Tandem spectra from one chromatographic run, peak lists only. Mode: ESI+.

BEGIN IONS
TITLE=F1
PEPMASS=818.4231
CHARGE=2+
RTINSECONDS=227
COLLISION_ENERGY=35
786.563 100
736.533 70
680.015 47
1164.509 44
777.777 32
1065.405 17
778.436 16
665.745 15
1221.455 14
1165.638 14
801.467 13
744.285 11
800.821 11
722.594 10
END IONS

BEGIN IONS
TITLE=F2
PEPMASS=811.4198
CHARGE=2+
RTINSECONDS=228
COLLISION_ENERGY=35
737.044 100
680.577 36
679.957 21
736.372 19
1165.494 18
788.306 17
723.193 12
666.512 12
793.662 12
1164.519 10
1222.556 8
1066.505 7
728.112 7
1166.578 5
END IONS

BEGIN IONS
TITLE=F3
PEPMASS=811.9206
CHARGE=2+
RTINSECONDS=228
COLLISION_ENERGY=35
737.156 100
680.927 35
788.971 20
737.948 17
680.175 17
723.641 12
1166.634 10
1165.695 10
667.070 7
794.609 7
1067.497 6
1223.515 6
793.953 6
722.873 5
END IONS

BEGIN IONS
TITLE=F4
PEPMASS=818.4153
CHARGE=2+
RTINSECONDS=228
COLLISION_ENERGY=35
787.104 100
786.364 89
736.273 73
777.832 73
1164.547 67
736.979 64
1165.560 47
679.794 46
680.404 39
801.207 37
778.606 37
1065.466 28
666.075 28
1221.518 21
END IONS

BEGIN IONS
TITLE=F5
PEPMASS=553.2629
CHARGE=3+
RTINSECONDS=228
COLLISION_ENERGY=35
632.037 100
690.353 94
690.965 86
541.750 66
575.505 53
733.110 49
676.466 45
621.931 41
701.547 38
547.365 37
747.003 35
457.077 35
425.962 35
533.607 33
END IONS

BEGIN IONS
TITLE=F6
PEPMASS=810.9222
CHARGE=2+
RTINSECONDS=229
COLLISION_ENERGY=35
736.524 100
680.454 25
679.794 25
1164.482 18
666.018 16
722.525 12
787.825 11
788.631 11
1165.490 10
793.224 8
1065.437 7
737.442 7
1221.526 7
1222.567 5
END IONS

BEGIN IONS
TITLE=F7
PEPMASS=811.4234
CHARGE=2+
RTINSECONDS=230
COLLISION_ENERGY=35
736.928 100
680.512 41
788.481 23
1165.570 19
723.001 17
666.256 12
679.833 8
1066.457 7
793.666 7
1164.552 7
728.169 6
737.898 5
1222.692 5
1065.533 5
END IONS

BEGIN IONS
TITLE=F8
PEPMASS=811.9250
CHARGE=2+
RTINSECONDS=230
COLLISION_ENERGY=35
737.457 100
680.773 48
736.664 23
666.703 15
788.821 14
1165.590 12
1166.554 10
679.819 9
794.137 7
723.388 7
728.638 6
1164.499 6
1222.745 6
1223.520 5
END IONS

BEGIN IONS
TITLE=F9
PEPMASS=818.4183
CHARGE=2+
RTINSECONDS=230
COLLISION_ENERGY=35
786.640 100
736.510 76
777.990 57
1164.525 44
679.860 39
1165.554 22
1065.400 19
666.044 18
680.481 18
744.297 15
1221.502 15
994.456 13
800.735 10
1358.597 9
END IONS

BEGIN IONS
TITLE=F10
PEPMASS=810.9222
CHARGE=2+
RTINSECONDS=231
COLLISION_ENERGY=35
736.565 100
680.055 50
1164.475 16
722.649 11
787.800 11
788.573 10
737.483 10
1165.547 9
665.801 9
1065.383 8
666.564 6
1221.426 6
994.469 5
793.101 5
END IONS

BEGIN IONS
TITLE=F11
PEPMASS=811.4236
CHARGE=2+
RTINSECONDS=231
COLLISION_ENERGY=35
736.746 100
680.216 50
737.479 33
788.503 24
1165.487 19
666.311 14
722.816 14
680.970 14
793.531 10
1164.514 9
1222.577 9
1066.434 8
1166.582 6
801.964 6
END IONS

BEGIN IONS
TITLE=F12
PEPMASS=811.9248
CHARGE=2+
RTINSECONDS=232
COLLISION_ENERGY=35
737.331 100
680.570 69
736.673 35
788.954 28
737.956 27
1166.569 16
723.548 14
666.996 12
1165.566 12
681.420 12
794.549 9
802.545 9
1223.532 9
728.471 6
END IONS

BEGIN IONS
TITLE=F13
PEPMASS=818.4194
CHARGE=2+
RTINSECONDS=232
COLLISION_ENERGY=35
786.619 100
736.969 36
736.268 34
1164.540 34
777.778 30
679.764 27
680.435 21
1165.510 21
778.559 17
1065.448 17
801.204 13
665.923 13
1221.492 13
994.511 9
END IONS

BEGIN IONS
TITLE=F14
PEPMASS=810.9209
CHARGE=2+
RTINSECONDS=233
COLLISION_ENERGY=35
736.557 100
679.982 41
787.950 14
722.617 13
1164.444 13
665.988 12
737.364 11
1165.533 10
793.002 9
1065.421 5
680.826 5
1221.460 5
1066.441 4
727.709 4
END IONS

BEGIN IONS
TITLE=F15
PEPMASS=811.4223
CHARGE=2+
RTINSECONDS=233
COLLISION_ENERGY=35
736.947 100
680.231 47
788.474 21
680.962 16
1165.509 16
722.750 14
793.645 10
1066.447 8
666.372 7
1222.638 6
1164.599 6
737.896 5
727.878 5
1166.533 5
END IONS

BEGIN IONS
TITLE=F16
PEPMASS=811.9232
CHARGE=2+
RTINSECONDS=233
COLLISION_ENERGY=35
737.481 100
736.714 45
680.964 43
680.234 26
788.825 20
1166.578 17
666.697 17
723.231 16
794.073 14
1165.632 13
789.528 8
1066.458 6
1223.509 6
1067.398 6
END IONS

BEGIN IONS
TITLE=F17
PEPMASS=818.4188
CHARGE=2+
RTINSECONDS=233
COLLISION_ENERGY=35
786.669 100
736.273 41
736.979 38
1164.473 34
680.492 30
777.777 28
778.494 27
679.858 25
801.122 19
787.481 17
1065.408 16
1165.441 16
666.036 15
1221.512 14
END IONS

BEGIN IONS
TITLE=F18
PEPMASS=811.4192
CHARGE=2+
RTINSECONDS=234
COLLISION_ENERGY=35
736.891 100
680.396 47
788.476 18
1165.547 12
722.824 9
666.253 9
793.793 8
1222.663 6
1164.551 5
1166.490 5
1066.443 4
737.805 4
1065.543 4
666.890 4
END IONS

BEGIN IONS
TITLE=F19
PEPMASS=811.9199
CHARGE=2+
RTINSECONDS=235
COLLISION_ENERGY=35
737.467 100
680.960 44
736.642 32
680.231 21
788.843 20
723.463 16
1165.610 12
794.085 12
1166.525 11
666.638 9
728.520 9
1223.608 7
1066.594 7
1164.556 4
END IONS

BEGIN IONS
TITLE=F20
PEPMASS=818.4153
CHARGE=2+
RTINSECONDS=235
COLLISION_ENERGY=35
786.619 100
679.962 51
736.337 50
777.913 42
1164.514 37
736.993 19
666.052 18
801.117 18
1165.597 16
1065.478 14
1221.496 13
744.553 13
994.391 11
722.606 10
END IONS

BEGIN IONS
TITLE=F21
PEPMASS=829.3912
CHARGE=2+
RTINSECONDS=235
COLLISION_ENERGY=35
583.328 100
1058.302 40
709.966 31
1075.399 28
584.351 17
1057.426 15
812.482 13
701.169 13
811.647 11
1059.421 11
978.373 9
680.501 9
797.985 8
797.301 8
END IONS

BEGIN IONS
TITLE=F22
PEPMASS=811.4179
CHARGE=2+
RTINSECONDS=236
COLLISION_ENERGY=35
736.776 100
680.260 47
737.465 34
1165.520 24
788.532 24
723.019 18
680.975 18
666.455 14
794.053 11
1164.609 10
1222.548 9
1066.526 7
793.335 5
801.970 5
END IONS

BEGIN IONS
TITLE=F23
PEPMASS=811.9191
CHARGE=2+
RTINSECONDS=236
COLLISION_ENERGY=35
737.455 100
680.598 57
736.644 32
789.008 23
1166.480 14
723.513 12
1165.549 12
667.019 10
681.415 8
793.995 8
794.656 6
666.196 6
1067.552 6
1222.555 6
END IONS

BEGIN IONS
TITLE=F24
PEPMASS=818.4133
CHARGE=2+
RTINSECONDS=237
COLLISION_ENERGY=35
786.593 100
736.484 68
777.973 46
680.033 45
1164.558 36
665.952 19
801.089 18
1065.533 17
1165.512 16
1221.468 12
994.412 12
744.263 10
722.353 8
1358.563 8
END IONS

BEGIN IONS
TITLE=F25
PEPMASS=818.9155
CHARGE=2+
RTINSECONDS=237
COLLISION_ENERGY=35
786.647 100
736.517 68
680.070 60
778.123 58
1164.519 47
1165.512 23
801.037 20
787.551 19
1065.408 18
666.061 16
1221.466 16
994.486 13
744.572 13
1066.519 12
END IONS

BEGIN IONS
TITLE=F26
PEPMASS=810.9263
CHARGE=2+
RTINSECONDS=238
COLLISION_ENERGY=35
736.606 100
680.057 43
788.031 18
1164.502 16
665.983 14
737.432 11
1165.483 10
793.473 9
723.071 8
1221.526 7
1065.420 7
722.356 6
680.868 6
994.433 4
END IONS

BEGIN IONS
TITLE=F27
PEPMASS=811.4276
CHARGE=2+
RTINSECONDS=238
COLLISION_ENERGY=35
736.811 100
680.272 52
737.486 40
788.506 22
681.002 20
1165.485 19
723.069 15
666.455 13
793.648 13
1164.555 11
1066.473 8
1166.643 7
1222.581 5
1065.384 4
END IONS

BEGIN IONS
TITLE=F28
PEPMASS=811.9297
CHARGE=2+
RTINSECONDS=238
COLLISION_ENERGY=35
737.479 100
680.611 54
736.696 34
1166.433 17
788.909 14
681.566 13
666.668 12
723.546 11
794.060 10
1165.453 7
789.630 7
1223.593 6
1067.519 5
722.731 5
END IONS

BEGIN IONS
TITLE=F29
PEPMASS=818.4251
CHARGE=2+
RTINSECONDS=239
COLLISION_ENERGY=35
786.596 100
736.537 77
778.000 59
679.979 55
1164.453 42
666.169 22
722.547 17
1065.297 15
1165.592 14
1221.467 13
1222.559 10
744.256 9
801.348 9
994.391 9
END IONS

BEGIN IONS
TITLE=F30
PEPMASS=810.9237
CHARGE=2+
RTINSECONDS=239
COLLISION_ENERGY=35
736.556 100
679.993 44
788.093 20
1164.509 18
1165.528 14
665.979 14
737.473 14
722.632 12
793.654 9
1065.454 7
1221.475 6
680.925 5
1066.540 4
456.214 4
END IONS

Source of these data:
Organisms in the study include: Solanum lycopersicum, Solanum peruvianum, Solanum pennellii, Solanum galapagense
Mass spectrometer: LTQ-FT (Thermo Fisher Scientific)
Run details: tissue: fruit; cultivar: LA0716; organism: Solanum pennellii
Title: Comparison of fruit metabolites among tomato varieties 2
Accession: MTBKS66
